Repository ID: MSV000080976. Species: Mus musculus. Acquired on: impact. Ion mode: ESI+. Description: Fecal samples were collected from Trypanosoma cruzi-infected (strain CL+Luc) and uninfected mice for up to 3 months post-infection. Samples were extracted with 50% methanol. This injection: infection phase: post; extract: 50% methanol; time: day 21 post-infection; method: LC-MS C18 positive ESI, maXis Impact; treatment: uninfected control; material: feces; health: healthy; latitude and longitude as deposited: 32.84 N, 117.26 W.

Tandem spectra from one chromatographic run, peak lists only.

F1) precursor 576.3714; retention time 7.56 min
87.0500 (1.01)
99.0869 (0.84)
101.1011 (0.95)
103.0452 (0.78)
117.0968 (3.90)
131.0742 (1.66)
165.0932 (0.70)
175.1376 (2.74)
176.1384 (0.59)
233.1806 (0.60)
313.2018 (0.82)
357.2531 (0.58)
375.1966 (1.01)
433.2431 (1.52)
491.2811 (1.19)
540.3599 (3.42)
540.8597 (2.47)
541.3566 (1.55)
541.8635 (0.65)
547.3724 (2.51)
547.8667 (1.86)
549.3228 (0.69)
573.3734 (0.94)
574.3785 (0.59)
576.3690 (100.00)

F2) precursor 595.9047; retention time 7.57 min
87.0494 (32.20)
99.0880 (19.58)
103.0438 (40.28)
115.0813 (20.85)
117.0957 (100.00)
118.0990 (17.02)
131.0746 (28.52)
147.0685 (26.25)
157.1096 (24.26)
157.1269 (21.13)
175.1360 (94.78)
205.1108 (24.96)
233.1782 (59.13)
255.1608 (19.71)
303.1461 (14.89)
313.2000 (29.22)
361.1891 (59.42)
419.2275 (56.88)
477.2702 (34.33)
535.3055 (27.25)
536.3018 (16.88)
562.3695 (59.57)
562.8722 (48.66)
563.3676 (17.31)
569.3845 (37.87)
569.8807 (36.30)
592.3923 (28.22)
592.8932 (14.75)
593.3453 (28.66)
594.3552 (25.24)

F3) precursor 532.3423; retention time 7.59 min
117.0945 (1.79)
131.0751 (6.63)
175.1378 (1.78)
201.1028 (2.04)
389.2495 (1.73)
496.3324 (39.58)
496.8336 (23.73)
497.3383 (7.95)
497.8326 (2.26)
505.3391 (2.18)
529.3530 (2.16)
532.3431 (100.00)

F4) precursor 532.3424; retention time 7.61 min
131.0758 (7.91)
175.1361 (2.35)
259.1401 (1.97)
496.2792 (2.23)
496.3324 (46.29)
496.8336 (30.98)
497.3337 (8.13)
497.8305 (1.86)
532.3428 (100.00)

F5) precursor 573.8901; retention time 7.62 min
59.0561 (22.20)
87.0501 (19.87)
103.0439 (71.24)
108.0890 (21.78)
115.0825 (25.15)
117.0955 (95.36)
133.0627 (23.05)
133.1060 (26.00)
161.0853 (32.35)
175.1378 (86.67)
217.2005 (41.87)
235.2063 (43.33)
253.2216 (61.72)
255.1609 (20.72)
276.0669 (42.50)
313.1988 (37.21)
317.1589 (47.36)
371.2444 (27.27)
375.1989 (38.26)
376.2053 (30.03)
389.2528 (26.22)
433.2437 (71.88)
447.2947 (21.35)
491.2809 (85.01)
540.3547 (19.87)
540.8317 (20.08)
547.3643 (100.00)
547.8649 (70.17)
549.3182 (49.46)
570.3804 (24.95)
572.3436 (33.62)

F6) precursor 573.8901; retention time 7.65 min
99.0859 (32.18)
103.0436 (43.26)
117.0966 (77.15)
121.1055 (50.88)
131.0733 (46.70)
147.1190 (38.75)
157.1251 (46.02)
161.0845 (28.37)
175.1369 (80.27)
217.1992 (31.49)
276.0654 (35.64)
313.2013 (27.69)
317.1596 (54.69)
331.2102 (40.82)
375.2017 (66.80)
389.2583 (30.10)
429.2829 (32.18)
433.2443 (100.00)
447.2989 (38.40)
491.2775 (43.60)
513.3452 (32.18)
540.3597 (47.07)
540.8574 (30.10)
547.3680 (76.12)
547.8692 (40.14)
549.3334 (77.83)
563.3875 (36.33)
570.3782 (44.29)
571.3933 (71.97)
572.3385 (32.86)

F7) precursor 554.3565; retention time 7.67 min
87.0482 (0.61)
99.0861 (0.65)
117.0588 (1.16)
117.0959 (2.32)
131.0738 (0.85)
133.0996 (0.60)
145.0910 (0.56)
157.1241 (0.75)
175.1370 (2.36)
186.1275 (0.67)
233.1783 (0.61)
313.1540 (0.61)
331.1747 (1.40)
331.2302 (0.58)
371.2438 (0.88)
387.2036 (0.69)
389.2199 (1.78)
429.2896 (1.10)
447.2553 (1.59)
505.3063 (1.88)
525.3542 (7.09)
525.8496 (3.22)
552.6820 (0.55)
554.3566 (100.00)

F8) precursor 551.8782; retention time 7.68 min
115.0798 (13.87)
117.0600 (19.97)
117.0962 (53.81)
119.0963 (12.04)
131.0751 (12.95)
157.1260 (19.06)
175.1372 (33.54)
233.1773 (20.28)
255.1582 (12.81)
277.2202 (11.58)
291.2344 (13.72)
313.1981 (24.69)
331.1794 (16.00)
331.2102 (19.67)
371.2440 (15.86)
389.2161 (51.07)
447.2593 (35.38)
487.3011 (12.65)
487.3335 (20.58)
505.2966 (17.53)
506.3072 (12.65)
518.3504 (13.42)
525.3497 (100.00)
525.8538 (58.54)
550.3138 (12.19)

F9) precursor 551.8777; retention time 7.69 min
117.0600 (28.10)
117.0956 (30.71)
131.0745 (12.45)
175.1349 (30.88)
184.0771 (23.50)
186.1322 (11.83)
255.1575 (11.98)
313.2030 (11.83)
331.1733 (22.89)
389.2159 (58.35)
389.2542 (19.04)
447.2556 (35.94)
505.3057 (21.20)
505.3449 (23.05)
506.3004 (16.59)
518.3423 (18.43)
525.3530 (100.00)
525.8522 (50.68)
526.3560 (15.67)

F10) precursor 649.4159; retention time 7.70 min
103.0783 (2.30)
117.0969 (1.82)
131.0749 (16.71)
133.0876 (1.32)
175.1377 (1.34)
189.1200 (2.36)
233.1783 (2.70)
247.1522 (1.23)
335.2567 (15.21)
336.2626 (2.22)
613.4061 (13.39)
613.9037 (8.49)
614.4048 (5.00)
614.9036 (1.87)
623.3975 (1.24)
646.4086 (1.48)
646.4686 (2.54)
647.4100 (2.60)
647.4570 (1.95)
649.4160 (100.00)

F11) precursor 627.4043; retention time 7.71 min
103.0777 (1.96)
115.0808 (1.11)
117.0941 (3.23)
131.0751 (12.41)
165.0952 (1.40)
175.1403 (1.51)
201.0957 (1.07)
291.2189 (1.18)
327.1803 (1.19)
443.2599 (1.60)
545.3685 (1.11)
567.3714 (1.36)
591.3920 (16.41)
591.8929 (9.34)
592.4014 (3.71)
592.8920 (2.62)
598.4061 (1.22)
624.3652 (1.23)
625.3755 (1.51)
625.4390 (1.26)
627.4037 (100.00)

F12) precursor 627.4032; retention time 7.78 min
81.0365 (0.70)
87.0497 (0.74)
99.0856 (1.05)
103.0443 (1.28)
115.0808 (0.69)
117.0965 (4.17)
131.0754 (0.85)
147.0690 (0.61)
157.1103 (0.71)
175.1382 (2.79)
186.1291 (1.26)
233.1780 (1.63)
255.1585 (0.85)
313.2070 (0.53)
317.1862 (0.88)
331.2169 (0.94)
335.1909 (1.34)
361.1875 (1.65)
371.2467 (0.54)
389.2540 (1.33)
419.2259 (1.92)
429.2847 (0.62)
447.2907 (0.71)
477.2695 (1.72)
535.3151 (1.01)
536.3112 (0.63)
591.3965 (1.28)
591.8901 (0.66)
593.3521 (1.42)
594.3574 (0.66)
598.3993 (1.21)
598.9031 (1.75)
627.4034 (100.00)
